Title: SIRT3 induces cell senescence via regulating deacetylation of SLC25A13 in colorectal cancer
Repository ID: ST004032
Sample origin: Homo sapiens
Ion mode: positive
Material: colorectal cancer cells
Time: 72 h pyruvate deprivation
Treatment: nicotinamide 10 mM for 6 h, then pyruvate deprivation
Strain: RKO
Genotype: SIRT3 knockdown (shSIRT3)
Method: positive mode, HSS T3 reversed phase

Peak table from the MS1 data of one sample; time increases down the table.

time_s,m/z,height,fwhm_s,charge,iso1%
749,420.3117,5.3e5,7,-,-
749,121.0280,2.2e6,3,-,-
749,384.3448,2.1e6,8,1,26
749,340.3554,1.7e6,11,1,25
749,104.1069,1.6e6,12,-,-
749,314.3034,5.2e5,10,-,-
749,301.1393,4.5e5,3,-,-
750,530.3192,1.5e6,6,1,31
750,340.2827,7.3e5,8,-,-
750,79.8406,4.3e5,8,-,-
750,712.5203,3.3e5,8,-,-
751,740.5517,4.8e6,5,1,49
751,518.3189,4.2e6,5,1,28
751,804.5473,3.3e6,7,1,45
751,766.5683,2.8e6,8,1,45
751,830.5622,1.9e6,5,1,55
751,86.9508,1.6e6,5,-,-
751,790.5679,1.6e6,7,1,47
751,802.5303,1.5e6,5,1,52
751,700.4853,1.5e6,5,1,33
751,776.5175,1.5e6,5,1,43
751,725.5531,1.4e6,5,-,-
751,816.5825,1.4e6,5,1,53
751,824.5512,1.3e6,5,1,41
751,714.5366,1.2e6,5,1,43
751,828.5456,1.2e6,5,1,57
751,724.4845,1.0e6,5,1,49
751,750.4992,1.0e6,5,1,56
751,86.9493,8.8e5,5,-,-
751,723.5371,6.8e5,6,-,-
751,87.0623,6.8e5,5,-,-
751,406.3268,6.7e5,6,-,-
751,89.8414,6.6e5,5,-,-
751,698.4688,6.5e5,5,-,-
751,796.5195,6.1e5,5,-,-
751,854.5621,6.0e5,6,-,-
751,83.8363,5.6e5,4,-,-
751,826.5277,4.9e5,4,1,54
751,768.4909,4.6e5,4,-,-
751,856.5773,4.4e5,6,1,67
751,89.8398,4.0e5,5,-,-
751,87.0607,3.7e5,5,-,-
751,742.4730,3.7e5,4,-,-
751,89.9528,3.5e5,4,-,-
751,78.5032,3.4e5,8,-,-
751,842.5971,3.3e5,3,-,-
751,487.3579,3.1e5,5,-,-
751,83.8351,3.1e5,7,-,-
751,744.4899,3.0e5,5,-,-
752,798.5343,2.9e6,6,1,47
752,794.5618,1.4e6,6,-,-
752,738.5369,7.8e5,5,1,38
752,814.5664,6.6e5,4,1,57
752,771.5076,5.3e5,8,-,-
752,772.5191,5.2e5,6,-,-
752,324.2880,4.8e5,6,-,-
752,266.2464,4.4e5,3,-,-
752,534.2927,3.8e5,4,-,-
752,646.6096,3.7e5,4,-,-
752,86.7269,3.0e5,5,-,-
753,283.2615,2.3e6,9,1,20
753,265.2510,7.4e5,8,-,-
754,84.0810,3.1e6,4,-,-
754,96.8416,1.0e6,8,-,-
754,134.0957,8.0e5,6,-,-
754,227.1556,4.4e5,3,-,-
754,819.6026,3.3e5,9,-,-
754,124.0816,3.0e5,5,-,-
755,466.3267,1.0e6,32,-,-
755,276.2670,5.9e5,49,-,-
755,176.1425,4.2e5,60,-,-
756,150.1270,5.2e6,71,1,12
756,298.2723,3.9e6,4,1,19
756,214.2153,1.0e6,4,-,-
756,372.2901,8.3e5,13,-,-
756,296.2566,7.6e5,4,-,-
757,125.0898,4.3e6,11,-,-
757,164.1426,1.3e6,68,1,18
757,352.2284,1.3e6,5,-,-
757,174.1269,1.1e6,4,-,-
757,315.1724,9.3e5,3,-,-
757,148.1113,7.4e5,41,-,-
757,151.1222,3.4e5,37,-,-
758,111.0206,2.2e6,4,-,-
758,311.3039,1.6e6,6,1,23
758,450.4281,7.0e5,15,1,38
758,278.2463,5.1e5,12,-,-
758,299.2565,3.4e5,6,-,-
759,124.0817,3.9e5,13,-,-
759,425.2120,1.3e6,4,-,-
759,96.8408,6.9e5,14,-,-
759,147.0849,6.7e5,20,-,-
759,203.0207,6.4e5,6,-,-
759,141.9827,4.7e5,25,-,-
760,109.0222,5.4e6,5,-,-
760,84.0810,3.5e6,8,-,-
760,228.2310,3.4e6,5,1,16
760,130.5328,2.7e6,6,-,-
760,169.9764,1.8e6,5,-,-
760,163.9897,1.7e6,5,-,-
760,130.5211,1.1e6,5,-,-
760,165.9821,1.1e6,5,-,-
760,110.5200,1.0e6,6,-,-
760,94.0451,8.4e5,6,-,-
760,195.9925,7.1e5,5,-,-
760,166.9899,5.9e5,4,-,-
760,180.0209,4.4e5,5,-,-
760,179.9846,4.3e5,5,-,-
760,75.1001,3.9e5,15,-,-
760,155.9899,3.2e5,5,-,-
761,223.9871,3.2e6,6,-,-
761,138.9946,2.6e6,5,-,-
761,407.7535,1.6e6,5,2,47
761,770.5046,1.6e6,5,1,38
761,90.9768,1.5e6,5,-,-
761,196.0158,1.5e6,5,-,-
761,224.0105,1.5e6,5,-,-
761,113.9633,1.5e6,5,-,-
761,824.5518,1.3e6,5,1,53
761,132.0762,1.2e6,6,-,-
761,110.5183,1.1e6,5,-,-
761,141.9578,8.4e5,5,-,-
761,420.7613,8.3e5,5,-,-
761,178.9897,7.8e5,5,-,-
761,180.9888,7.7e5,5,-,-
761,97.5144,7.4e5,5,-,-
761,769.0485,7.1e5,5,1,43
761,152.9941,7.1e5,6,-,-
761,108.0227,6.9e5,5,-,-
761,393.7382,5.9e5,5,-,-
761,725.5531,5.9e5,5,-,-
761,181.0135,5.3e5,14,-,-
761,88.5092,4.7e5,5,-,-
761,785.0810,4.2e5,6,-,-
761,170.9843,4.1e5,5,-,-
761,758.0573,4.1e5,5,-,-
761,79.9900,4.0e5,5,-,-
761,153.0102,4.0e5,4,-,-
761,294.1506,3.8e5,4,-,-
761,152.0559,3.8e5,6,-,-
761,476.2724,3.8e5,7,-,-
761,768.4905,3.6e5,7,-,-
761,746.5044,3.4e5,7,-,-
761,99.0125,3.4e5,6,-,-
761,771.0646,3.2e5,6,-,-
761,657.1749,3.0e5,11,-,-
762,798.5352,3.0e6,5,1,41
762,144.9814,2.9e6,25,1,7
762,795.5679,8.6e5,6,2,64
762,137.0703,7.4e5,6,-,-
762,783.0641,6.9e5,5,-,-
762,796.5191,6.1e5,5,-,-
762,772.0726,6.1e5,5,-,-
762,772.5199,5.9e5,6,1,52
762,782.0567,5.3e5,5,-,-
762,421.1079,5.0e5,7,-,-
762,850.5501,5.0e5,4,-,-
762,744.4910,4.0e5,5,-,-
762,742.4742,3.6e5,6,-,-
762,224.9871,3.5e5,5,-,-
763,90.0551,5.9e5,21,-,-
763,463.3005,5.3e5,5,-,-
763,419.2742,4.3e5,3,-,-
763,384.3324,3.0e5,4,-,-
764,137.1148,9.2e5,66,-,-
764,214.1579,7.7e5,4,-,-
764,327.2487,3.3e5,12,-,-
765,123.0912,2.1e6,23,1,8
765,324.2878,1.6e6,4,-,-
765,82.0528,4.0e5,35,-,-
766,403.2819,6.0e5,3,-,-
766,111.5216,3.2e5,8,-,-
767,84.0810,3.1e6,5,-,-
767,329.2670,6.6e5,5,-,-
767,124.0903,3.7e5,23,-,-
767,232.1683,3.0e5,4,-,-
769,303.2300,2.5e6,5,1,22
769,125.0835,9.8e5,54,-,-
769,228.2309,9.1e5,4,-,-
769,101.0345,6.2e5,5,-,-
769,200.1998,5.2e5,8,-,-
769,379.2818,3.9e5,4,-,-
769,81.0450,3.3e5,17,-,-
769,91.0543,3.1e5,7,-,-
771,112.0177,1.0e6,24,-,-
772,84.0810,3.4e6,14,-,-
772,162.1268,8.4e5,73,-,-
772,317.2321,8.0e5,10,-,-
772,147.0855,6.5e5,19,-,-
772,325.3193,3.2e5,7,-,-
772,352.3552,8.8e5,9,1,21
772,294.0963,8.3e5,4,-,-
774,199.1682,1.7e6,4,-,-
774,379.2819,1.2e6,5,-,-
774,111.1166,8.3e5,4,-,-
774,354.3344,3.1e5,7,-,-
775,279.2301,1.2e6,5,-,-
776,340.3554,1.7e6,12,1,28
776,700.5677,9.9e5,14,-,-
776,439.3002,9.2e5,4,-,-
